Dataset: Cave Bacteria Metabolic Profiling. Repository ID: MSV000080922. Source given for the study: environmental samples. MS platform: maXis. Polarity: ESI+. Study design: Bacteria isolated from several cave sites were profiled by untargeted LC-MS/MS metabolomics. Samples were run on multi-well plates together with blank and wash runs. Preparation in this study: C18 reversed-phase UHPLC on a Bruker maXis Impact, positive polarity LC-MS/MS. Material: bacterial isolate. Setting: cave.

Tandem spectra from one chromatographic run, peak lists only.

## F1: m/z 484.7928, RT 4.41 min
{"MZ": [397.2450,298.1743,199.1063,197.1278,171.1132,217.1312,169.1350,296.1964,120.0812,110.0708,229.1561,468.3150,478.2999,171.1481,299.1754,285.1279,376.2116,198.1317], "rel": [100,95,93,71,65,57,52,44,42,36,36,34,27,25,24,24,24,23]}

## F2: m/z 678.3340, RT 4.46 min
{"MZ": [325.1391,183.1489,211.1440,353.1347,326.2047,326.1407,229.1521,258.0614,116.0695,450.1822,354.1365,212.1445,269.0799,563.2823,261.1228,451.1955,535.2784,217.1298], "rel": [100,64,40,28,24,23,17,16,10,9,8,7,6,6,6,6,5,5]}

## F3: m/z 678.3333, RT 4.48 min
{"MZ": [325.1391,211.1429,183.1486,353.1345,354.1351,229.1540,258.0618,326.2064,116.0697,326.1434,184.1515,450.1870,240.0508,212.1481,120.0811,535.2759,129.1021,327.2089], "rel": [100,67,63,52,28,20,20,20,17,16,13,9,7,6,6,6,6,5]}

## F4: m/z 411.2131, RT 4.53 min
{"MZ": [266.1653,264.1150,267.1685,213.0824,155.0810,123.0913,243.1474,197.0950,268.1655,146.0958,110.0760,355.1375,213.0661,237.1264,337.2214,185.0890,210.1023,289.1516], "rel": [100,71,44,39,39,33,32,29,28,26,26,25,23,23,22,21,21,21]}

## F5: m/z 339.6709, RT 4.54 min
{"MZ": [325.1386,258.0613,185.0708,167.0596,240.0521,116.0709,213.0646,231.1241,195.0551,326.1439,259.0601,212.0531,181.0698,140.0517,307.1320,257.0735,168.0606,212.0772], "rel": [100,66,59,48,45,28,26,24,20,19,19,19,14,14,13,13,13,11]}

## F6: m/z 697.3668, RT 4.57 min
{"MZ": [360.1917,263.1366,310.1910,361.1944,211.1227,264.1414,229.1548,339.1855,129.1028,383.2158,473.2740,183.1493,217.1251,338.1880,279.1640,120.0787,110.0714,312.1804], "rel": [100,47,25,19,15,12,11,11,11,10,10,9,9,8,8,8,7,7]}

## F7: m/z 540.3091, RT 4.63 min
{"MZ": [169.1329,409.2051,296.1953,197.1282,473.2747,381.2107,310.1361,120.0806,395.2646,292.1267,492.3211,508.2734,279.1696,217.1315,376.2253,474.2757,167.0784,116.0681], "rel": [100,86,77,77,73,62,61,61,59,50,47,45,36,35,34,34,25,23]}

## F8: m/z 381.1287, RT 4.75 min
{"MZ": [381.1298,110.0738,294.6767,241.1267,192.0953,160.9620,129.1028,319.0069,301.0281,156.0769,319.6653,86.0905,219.0678,130.0638,276.1887,163.0391,277.1420,331.2190], "rel": [100,13,12,11,11,11,11,11,11,10,10,10,10,10,10,9,9,9]}

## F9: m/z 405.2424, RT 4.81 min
{"MZ": [214.1196,223.1427,229.1333,342.2135,130.0669,244.1581,211.1783,129.1025,291.9568,324.2024,211.1145,246.1156,243.1463,255.1180,391.2725,81.0699,285.1219,296.2212], "rel": [100,19,19,14,14,10,10,10,9,9,9,9,8,8,8,7,7,7]}

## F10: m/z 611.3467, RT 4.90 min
{"MZ": [360.1901,263.1402,183.1432,244.1341,141.1003,102.0488,377.0649,186.1364,136.0254,361.1963,235.1179,320.6671,365.2096,229.1517,270.1505,171.1165,265.1425,415.1834], "rel": [100,49,29,17,17,15,15,14,14,14,13,13,13,13,13,13,13,13]}

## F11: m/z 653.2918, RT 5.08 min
{"MZ": [324.0958,217.1190,296.0988,281.1244,229.1477,326.2102,622.0240,325.1033,426.2239,297.1078,303.1746,601.2932,437.1826,110.0740,298.1540,155.0184,157.0818,244.0928], "rel": [100,75,46,31,28,27,27,24,22,21,21,19,19,18,18,18,18,18]}

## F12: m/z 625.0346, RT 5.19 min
{"MZ": [622.0280,623.0300,540.0044,477.9872,393.9676,558.0137,541.0070,455.9843,475.9911,413.9756], "rel": [100,40,15,6,6,5,4,4,4,3]}

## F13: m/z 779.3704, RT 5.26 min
{"MZ": [308.1381,280.1432,472.2392,309.1409,281.1472,226.1193,227.1189,355.1727,198.1269,356.1648,280.0740,156.9922,283.1452,226.1617,472.1843,539.7552,117.0357,193.0940], "rel": [100,58,22,20,16,14,7,7,5,5,4,4,4,4,4,4,4,4]}

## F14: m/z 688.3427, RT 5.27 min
{"MZ": [335.1514,363.1433,211.1453,326.2054,602.0148,183.1499,336.1540,184.1552,460.2011,250.0573,229.1519,268.0640,331.2174,240.0774,102.0580,457.9786,412.6964,540.0009], "rel": [100,77,67,30,29,28,20,19,19,19,18,18,16,16,13,13,13,13]}

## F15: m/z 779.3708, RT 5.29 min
{"MZ": [308.1367,280.1421,472.2365,183.1446,355.1532,309.1426,308.2009,457.2132,625.0165,553.2166,427.2423,277.2602,583.7590,670.2943,118.0896,190.1690,531.5710,157.0893], "rel": [100,96,21,18,16,13,13,12,11,10,10,10,10,10,10,10,10,10]}

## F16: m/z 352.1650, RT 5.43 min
{"MZ": [265.1183,308.1745,267.1303,307.0712,309.1825,264.1121,266.1286,249.0984,250.0953,86.0997,137.0730,167.1279,206.0972,137.1358,257.1272,221.1085,134.0436,219.0826], "rel": [100,40,21,18,18,18,17,16,15,14,14,12,12,12,12,12,11,11]}

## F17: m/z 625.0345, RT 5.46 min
{"MZ": [622.0287,623.0305,540.0060,477.9880,558.0137,393.9694,541.0079,455.9855,413.9753,475.9930,331.9525], "rel": [100,35,16,7,5,5,4,4,3,3,3]}

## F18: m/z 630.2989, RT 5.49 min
{"MZ": [374.1594,229.1539,375.1635,261.0767,307.0809,279.0960,230.1145,80.9483,230.1630,402.1479,492.2357,84.0445,374.2218,606.5444,141.1027,358.0880,209.0527,244.1331], "rel": [100,72,35,32,30,27,21,15,15,15,14,13,13,13,13,13,12,12]}

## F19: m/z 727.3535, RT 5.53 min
{"MZ": [374.1609,183.1493,211.1436,402.1523,375.1601,326.2098,229.1575,212.1435,403.1584,374.2102,499.2101,184.1481,203.1004,376.1654,500.2083,534.7148,262.0823,279.0803], "rel": [100,38,35,27,19,17,17,13,12,11,10,9,9,9,8,8,8,7]}

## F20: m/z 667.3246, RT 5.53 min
{"MZ": [264.1118,292.1078,293.1087,265.1161,622.0270,623.0230,213.0643,439.1763,266.1246,294.1119,195.0528,341.1412,463.2171,156.0781,244.1393,471.2086,475.6720,593.7329], "rel": [100,82,22,21,21,10,9,6,5,5,5,5,5,5,5,4,4,4]}

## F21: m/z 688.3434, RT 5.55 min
{"MZ": [335.1491,183.1485,211.1438,363.1442,326.2063,268.0702,336.1538,184.1506,250.0594,364.1440,460.1974,116.0718,212.1448,279.0871,229.1568,461.2060,117.0711,382.2082], "rel": [100,70,58,54,31,25,17,15,14,14,14,11,10,9,7,7,6,6]}

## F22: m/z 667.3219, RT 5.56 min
{"MZ": [292.1084,264.1121,265.1162,293.1087,622.0250,195.0592,213.0707,167.0587,140.0539,539.9951,185.0754,437.1943,266.1217,623.0252,285.1128,360.1873,272.9149,213.1304], "rel": [100,89,31,21,15,6,6,5,4,4,4,4,4,4,4,4,3,3]}

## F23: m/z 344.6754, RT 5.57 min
{"MZ": [268.0722,335.1477,250.0626,110.0680,336.1506,105.0332,222.0652,267.0866,251.0567,293.0922,269.0694,116.0708,111.9841,140.0774,120.0786,167.9718,240.2417,93.0459], "rel": [100,92,68,34,32,31,29,27,20,19,17,16,15,14,14,13,13,13]}

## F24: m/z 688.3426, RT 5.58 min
{"MZ": [335.1488,183.1492,211.1435,363.1451,336.1504,268.0706,364.1441,326.2064,460.1978,461.1966,116.0707,250.0602,269.0802,229.1536,212.1441,337.1517,365.1519,602.0177], "rel": [100,68,59,52,33,30,23,15,13,11,10,9,8,7,7,5,5,5]}

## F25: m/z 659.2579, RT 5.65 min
{"MZ": [349.0034,311.2593,274.9697,256.9543,602.0161,195.0030,269.0371,312.2621,330.9903,350.0076,350.0802,659.2499,113.0702,427.1972,602.4004,313.2058,245.1717,109.1034], "rel": [100,71,36,29,25,21,20,20,17,16,16,16,15,15,15,15,14,13]}

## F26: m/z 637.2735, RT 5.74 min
{"MZ": [311.2570,155.0109,312.2602,234.9774,229.0475,98.9841,247.0549], "rel": [100,24,21,6,6,4,3]}

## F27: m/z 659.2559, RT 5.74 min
{"MZ": [659.2534,349.0049,311.2560,330.9926,176.9930,256.9594,269.0406,195.0021,505.2564,312.2612,423.0443,350.0076,567.2120,274.9702,487.2513,413.2018,414.2053,230.1159], "rel": [100,94,73,65,54,48,38,34,34,28,24,20,18,17,15,13,13,11]}

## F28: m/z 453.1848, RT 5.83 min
{"MZ": [453.1853,280.2596,281.2656,364.9714,84.0828,351.2153,319.1194,95.0836,140.0375,227.1553,304.0275,129.1030,182.0425,194.1699,199.1062,153.1284,156.0496,113.0701], "rel": [100,62,30,11,11,9,8,8,8,8,8,8,8,7,7,7,7,7]}

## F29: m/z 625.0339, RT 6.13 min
{"MZ": [622.0287,623.0304,540.0043,477.9889,558.0143,393.9679,541.0060,475.9906], "rel": [100,36,14,6,6,4,4,4]}

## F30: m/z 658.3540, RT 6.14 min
{"MZ": [325.2730,162.0750,349.0052,274.9641,326.2755,229.1567,337.0995,547.2021,356.7391,247.0568,364.2152,245.1179,415.2281,616.1749,622.0129,98.9859,218.1364,500.2283], "rel": [100,61,31,25,22,19,15,14,14,13,13,13,13,12,12,12,12,12]}

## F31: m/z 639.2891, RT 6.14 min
{"MZ": [313.2736,314.2770,311.2557,155.0098,173.0215,98.9819,229.0473,234.9785,229.1510,291.0023,315.2776,331.1814,235.9753,154.8329,397.0587,228.9505,137.0010,185.1480], "rel": [100,16,15,13,10,9,8,8,7,6,5,5,5,5,5,5,5,5]}

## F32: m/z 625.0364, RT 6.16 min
{"MZ": [622.0286,623.0312,540.0044,477.9879,558.0160,393.9690,541.0080,415.9690], "rel": [100,36,15,7,5,5,4,3]}

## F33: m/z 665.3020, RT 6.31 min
{"MZ": [339.2871,155.0106,340.2913,622.0254,211.0408,247.0550,265.2475,135.1173,229.0460,173.0201,95.0876,98.9836,341.2949,216.9871,230.0497,97.1063,247.2420,129.1076], "rel": [100,28,21,13,9,8,7,7,6,6,5,5,5,5,5,5,4,4]}

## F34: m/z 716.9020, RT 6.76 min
{"MZ": [284.2205,256.2263,219.1337,173.1286,716.8976,416.2651,640.3979,86.0981,536.3132,132.1032,244.0957,517.7758,660.8701,554.3034,660.3694,467.2800,354.1936,229.1065], "rel": [100,74,52,40,37,36,35,31,29,28,27,26,26,25,25,21,20,19]}

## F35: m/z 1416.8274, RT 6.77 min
{"MZ": [640.3928,753.4715,1063.6353,641.3949,527.3088,284.2216,754.4766,968.5757,1064.6422,528.3096,244.0931,969.5592,881.5335,950.5530,1194.7240,773.4785,660.3890,1065.6417], "rel": [100,71,58,55,46,42,41,33,29,29,27,27,26,24,23,22,21,20]}

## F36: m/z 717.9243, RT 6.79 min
{"MZ": [256.2273,219.1349,284.2201,244.0926,86.0981,173.1285,554.3081,285.2228,640.3851,257.2313,201.1248,357.1828,242.1510,133.0591,527.3024,132.1013,682.3718,217.0944], "rel": [100,44,38,32,30,25,16,14,12,12,11,11,11,10,10,10,9,9]}

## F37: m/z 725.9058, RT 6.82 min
{"MZ": [725.9070,86.0966,672.3710,256.2250,669.8600,284.2198,669.3716,717.4009,584.3090,660.3569,133.0583,672.8787,245.0904,602.8451,527.3029,421.2344,603.3494,660.8547], "rel": [100,83,75,73,68,62,54,43,33,33,32,30,30,27,27,25,24,24]}

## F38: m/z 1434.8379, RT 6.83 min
{"MZ": [1434.8408,470.2603,372.2598,1014.6882,104.0546,140.0705,1432.8241,640.3832,836.6576,1235.7286,214.1592,230.1181,1128.1658,598.3632,819.2134,293.2661,773.1148,807.7330], "rel": [100,10,9,9,9,9,8,8,7,7,7,7,7,7,7,7,7,7]}

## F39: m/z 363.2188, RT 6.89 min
{"MZ": [105.0004,147.1205,165.0837,163.0788,182.9960,227.0507,331.1852,116.0658,297.1938,115.0871,318.2161,105.9978,311.1885,209.1247,110.0700,179.0779,105.0302,195.0297], "rel": [100,12,11,10,10,9,9,9,9,9,9,8,8,8,8,8,7,7]}

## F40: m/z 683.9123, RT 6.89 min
{"MZ": [228.1949,256.1911,244.0920,86.0956,357.1757,173.1283,219.1336,371.2190,201.1253,612.3577,385.1995,499.2765,257.1953,229.1993,470.2613,312.1546,198.0879,339.1607], "rel": [100,55,48,26,26,24,20,20,19,18,16,15,14,12,12,12,11,11]}

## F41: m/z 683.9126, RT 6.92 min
{"MZ": [228.1956,256.1894,244.0934,612.3602,357.1743,219.1339,256.2249,86.0972,499.2743,257.1928,311.1708,173.1296,229.1976,198.0877,424.2538,284.2231,514.3228,667.3342], "rel": [100,45,39,22,22,20,18,17,16,16,15,13,12,11,10,9,9,9]}

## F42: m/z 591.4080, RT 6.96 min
{"MZ": [591.4064,321.2374,325.2121,309.2386,311.2062,421.1879,504.2424,520.1400,547.2678,317.2065,331.2088,351.0147,321.2125,357.0587,502.3918,346.0939,291.2003,120.0789], "rel": [100,10,8,8,7,7,7,7,7,7,7,7,6,6,6,6,6,6]}

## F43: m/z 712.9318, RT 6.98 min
{"MZ": [173.1276,219.1347,244.0915,298.2376,201.1238,86.0987,425.2522,270.2403,310.2375,329.1833,132.1015,654.4067,541.3126,311.1722,577.2607,205.1223,220.1358,245.0956], "rel": [100,98,94,66,50,49,47,47,47,44,43,36,32,31,30,29,29,28]}

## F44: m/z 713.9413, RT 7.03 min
{"MZ": [256.2267,233.1490,284.2209,146.1173,244.0927,173.1290,201.1239,86.0977,527.3051,357.1761,311.1671,640.3888,416.2759,399.2524,245.0947,285.2225,470.2640,329.1803], "rel": [100,92,87,83,65,57,41,36,36,32,30,28,28,26,22,22,21,19]}

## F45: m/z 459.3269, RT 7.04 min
{"MZ": [459.3251,311.0798,290.8408,415.0665,229.9925,120.0854,237.0821,291.1154,309.6616,348.0676,211.1475,209.0207,205.0771,382.8696,436.2880,136.9289,315.0894,325.2882], "rel": [100,11,10,10,10,9,9,9,9,9,9,9,8,8,8,8,8,8]}

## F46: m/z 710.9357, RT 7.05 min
{"MZ": [310.2362,282.2419,219.1328,244.0915,173.1278,357.1758,284.2215,201.1222,86.0961,233.1476,311.1696,256.2268,666.4079,312.1552,553.3223,424.2560,146.1173,640.3901], "rel": [100,98,92,89,65,53,52,51,50,48,38,35,31,27,26,23,23,21]}

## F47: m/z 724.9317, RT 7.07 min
{"MZ": [282.2418,219.1346,536.3038,256.2276,173.1257,244.0914,310.2392,311.2415,132.1020,233.1510,537.3036,86.0966,291.2305,553.3165,696.3885,257.2293,425.2661,500.7797], "rel": [100,88,79,76,64,58,54,49,41,39,38,37,34,31,30,30,29,28]}

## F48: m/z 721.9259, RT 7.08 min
{"MZ": [310.2365,282.2419,219.1341,244.0943,201.1232,132.1009,173.1286,198.0847,86.0971,425.2601,536.3032,291.2327,553.3248,296.1945,283.2460,284.2544,311.2414,311.1703], "rel": [100,95,56,55,40,37,31,29,29,27,27,25,24,23,21,20,19,18]}

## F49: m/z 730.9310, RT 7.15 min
{"MZ": [282.2400,310.2383,219.1351,173.1274,86.0969,244.0943,442.2791,553.3140,728.4727,332.2199,264.2292,676.8738,554.3133,357.1755,727.4474,221.1382,311.2400,283.2441], "rel": [100,89,66,65,64,45,34,30,28,28,25,25,25,22,22,21,21,21]}

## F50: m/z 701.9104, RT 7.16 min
{"MZ": [256.2273,284.2200,86.0968,244.0920,257.2313,650.3466,205.1163,285.2229,527.3016,133.0596,357.1745,399.2440,238.2165,640.3961,311.1758,258.2358,641.3884,563.5089], "rel": [100,71,46,41,28,17,16,15,15,15,14,12,11,10,9,9,9,8]}

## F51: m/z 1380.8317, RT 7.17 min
{"MZ": [640.3889,753.4716,527.3054,1380.8309,284.2230,741.4480,628.3696,742.4476,626.3748,244.0908,641.3901,528.3076,950.5445,754.4691,881.5242,1097.6191,358.1674,256.2255], "rel": [100,76,72,64,63,61,52,45,42,38,36,33,28,26,24,23,23,21]}

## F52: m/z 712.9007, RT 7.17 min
{"MZ": [712.9022,86.0973,244.0926,709.8891,256.2259,421.2263,282.2390,710.3898,284.2183,219.1309,312.2533,710.8994,357.1779,668.4235,201.1248,229.1170,173.1280,553.3233], "rel": [100,64,59,49,48,48,45,42,33,28,25,24,23,23,23,21,21,20]}

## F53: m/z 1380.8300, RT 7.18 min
{"MZ": [284.2210,640.3877,753.4697,628.3643,741.4498,1380.8278,527.3074,641.3935,244.0957,950.5582,754.4739,626.3755,629.3669,256.2260,612.3829,951.5538,1097.6129,311.1703], "rel": [100,97,68,62,57,54,48,45,34,31,30,29,26,26,26,25,24,22]}

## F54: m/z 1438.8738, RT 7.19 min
{"MZ": [666.4050,779.4896,310.2360,1089.6543,907.5535,553.3229,668.4203,554.3250,773.4662,976.5585,994.5656,667.3966,1220.7539,780.4941,1090.6595,995.5815,1221.7469,1108.6498], "rel": [100,60,56,51,47,47,40,38,38,38,34,34,34,32,31,30,24,23]}

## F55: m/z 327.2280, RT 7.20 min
{"MZ": [327.2265,123.0814,95.0884,124.0892,325.2120,91.0550,283.0560,142.9790,155.1051,158.9710,202.8656,227.1495,325.2720,166.0889,239.1064,149.0144,187.1117,193.1079], "rel": [100,15,11,8,8,7,7,7,7,7,7,7,7,6,6,6,6,6]}

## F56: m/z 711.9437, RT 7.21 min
{"MZ": [284.2560,219.1324,244.0936,312.2535,86.0970,173.1288,555.3371,357.1750,311.1707,201.1249,285.2621,470.2621,556.3375,84.0446,242.1503,668.4182,669.4194,427.2828], "rel": [100,69,68,51,48,45,37,35,30,24,21,21,20,20,19,19,18,18]}

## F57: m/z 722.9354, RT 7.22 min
{"MZ": [219.1329,284.2553,312.2543,132.1010,244.0942,86.0944,173.1274,282.2403,201.1239,310.2358,536.3041,357.1750,242.1530,314.2105,329.1831,146.1177,427.2751,654.4047], "rel": [100,49,48,45,44,38,37,34,29,29,27,27,26,26,19,18,18,17]}

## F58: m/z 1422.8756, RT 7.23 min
{"MZ": [668.4207,781.5063,312.2507,555.3351,669.4260,909.5605,1091.6619,782.5052,556.3387,978.5844,783.5094,427.2733,1204.7538,244.0888,313.2519,424.2518,651.3807,642.3784], "rel": [100,46,43,40,33,30,26,24,22,22,21,20,17,16,15,15,14,13]}

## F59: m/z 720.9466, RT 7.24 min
{"MZ": [219.1332,312.2531,284.2570,173.1289,244.0920,201.1241,132.1025,555.3370,668.4181,329.1816,357.1765,310.2383,313.2528,311.1723,577.5173,332.2170,86.0962,242.1518], "rel": [100,91,90,90,85,57,56,35,35,34,33,29,27,27,24,23,23,21]}

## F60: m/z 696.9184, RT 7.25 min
{"MZ": [244.0912,254.2099,282.2054,357.1742,255.2116,311.1728,414.2592,525.2945,219.1335,397.2267,173.1279,133.0567,201.1231,329.1796,667.3348,256.2225,470.2589,638.3654], "rel": [100,79,66,54,30,29,28,27,26,26,23,23,20,20,20,20,19,19]}

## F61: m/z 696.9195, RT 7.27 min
{"MZ": [254.2104,244.0930,282.2054,357.1768,638.3812,86.0974,236.2005,201.1237,282.2420,173.1304,255.2120,425.2560,183.1138,424.2633,283.2060,652.3810,694.4858,219.1326], "rel": [100,84,78,42,39,33,32,26,25,23,22,19,19,19,18,17,17,17]}

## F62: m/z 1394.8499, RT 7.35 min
{"MZ": [640.3915,753.4741,1394.8516,527.3076,755.4666,642.3837,284.2218,641.3946,754.4786,756.4681,643.3851,244.0930,528.3088,1111.6335,357.1767,950.5544,881.5325,416.2746], "rel": [100,60,59,57,57,55,43,37,27,24,20,19,19,18,18,17,17,16]}

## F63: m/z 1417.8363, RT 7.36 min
{"MZ": [1417.8367,640.3896,284.2210,642.3825,1395.8605,753.4743,527.3053,641.3924,755.4677,1396.8553,754.4751,1394.8473,528.3104,756.4656,256.2256,244.0907,643.3854,950.5566], "rel": [100,16,12,12,10,10,9,8,7,7,7,6,5,5,5,4,4,3]}

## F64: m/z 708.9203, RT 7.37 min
{"MZ": [256.2268,284.2220,244.0924,86.0971,664.3631,257.2308,357.1756,399.2475,219.1327,527.3070,640.3885,285.2239,173.1291,133.0607,201.1230,311.1695,416.2734,312.1574], "rel": [100,60,33,25,20,20,12,12,12,12,11,11,11,10,10,10,9,6]}

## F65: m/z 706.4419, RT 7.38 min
{"MZ": [256.2272,284.2216,244.0930,86.0969,357.1764,219.1332,257.2301,664.3616,640.3878,311.1719,527.3074,173.1289,399.2477,201.1236,285.2248,238.2172,133.0601,416.2734], "rel": [100,61,37,25,21,18,16,14,14,13,12,11,11,10,10,9,9,8]}

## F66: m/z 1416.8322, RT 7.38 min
{"MZ": [1416.8314,640.3914,1394.8455,641.3928,1395.8486,527.3083,642.3819,753.4722,755.4672,284.2213,756.4684,1396.8607,643.3893,754.4772,528.3071,357.1762,416.2755,951.5624], "rel": [100,18,12,11,11,11,11,10,10,7,6,6,6,6,4,4,4,4]}

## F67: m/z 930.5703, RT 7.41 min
{"MZ": [284.2216,256.2262,640.3888,527.3055,244.0929,219.1332,357.1756,753.4734,201.1226,641.3932,332.2162,642.3816,755.4644,399.2479,285.2252,86.0968,311.1705,257.2309], "rel": [100,97,56,46,45,40,37,28,27,26,26,25,24,24,23,22,21,20]}

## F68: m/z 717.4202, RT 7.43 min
{"MZ": [256.2263,284.2204,86.0963,244.0896,421.2297,517.7844,664.3594,577.5197,663.3654,257.2296,660.8580,660.3597,357.1741,663.8679,527.3115,266.2109,569.8010,285.2256], "rel": [100,61,35,31,28,25,25,24,23,23,22,17,17,16,15,15,14,14]}

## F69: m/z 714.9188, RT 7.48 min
{"MZ": [282.2415,310.2389,244.0916,577.5162,553.3225,219.1343,283.2456,264.2303,311.2394,133.0605,664.3586,86.1008,284.2192,201.1239,575.4951,665.3701,358.1904,280.2715], "rel": [100,37,22,19,17,16,16,13,13,12,11,11,10,10,10,8,8,8]}

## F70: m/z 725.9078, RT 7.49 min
{"MZ": [725.9097,282.2390,399.2160,310.2313,669.3707,283.2485,357.1655,312.2489,568.3171,284.2611,86.0962,328.2273,447.2439,146.1157,664.3630,173.1306,233.1468,155.1201], "rel": [100,65,48,30,30,21,20,17,17,17,17,17,17,16,16,16,16,15]}

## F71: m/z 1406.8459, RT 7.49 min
{"MZ": [652.3876,310.2366,553.3205,755.4621,765.4720,642.3821,1406.8418,653.3963,643.3763,244.0938,554.3240,756.4745,766.4724,893.5385,442.2901,1097.6101,779.4926,311.1685], "rel": [100,64,58,52,49,43,38,31,23,21,21,20,20,18,17,17,15,13]}

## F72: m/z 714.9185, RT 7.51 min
{"MZ": [282.2419,310.2385,244.0915,283.2443,311.2397,86.0970,264.2326,357.1752,442.2862,666.4084,198.0868,133.0604,205.1195,201.1234,311.1701,292.2234,553.3204,339.1643], "rel": [100,51,35,33,27,19,18,17,14,14,13,12,11,11,11,11,10,10]}

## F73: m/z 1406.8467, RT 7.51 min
{"MZ": [666.4039,652.3896,310.2365,1406.8396,553.3202,628.3645,755.4656,779.4880,741.4496,642.3755,1097.6205,311.2393,667.4128,765.4697,854.5298,766.4790,554.3218,282.2403], "rel": [100,89,86,66,64,51,50,41,36,34,33,33,31,30,27,27,26,25]}

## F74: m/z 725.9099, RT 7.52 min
{"MZ": [725.9063,282.2415,284.2589,146.1153,86.0945,244.0921,668.4188,233.1508,357.1751,242.1495,310.2356,313.2530,312.2511,202.1336,264.2303,329.1786,556.3438,173.1315], "rel": [100,49,46,39,37,35,33,29,27,25,22,22,22,19,19,19,19,16]}
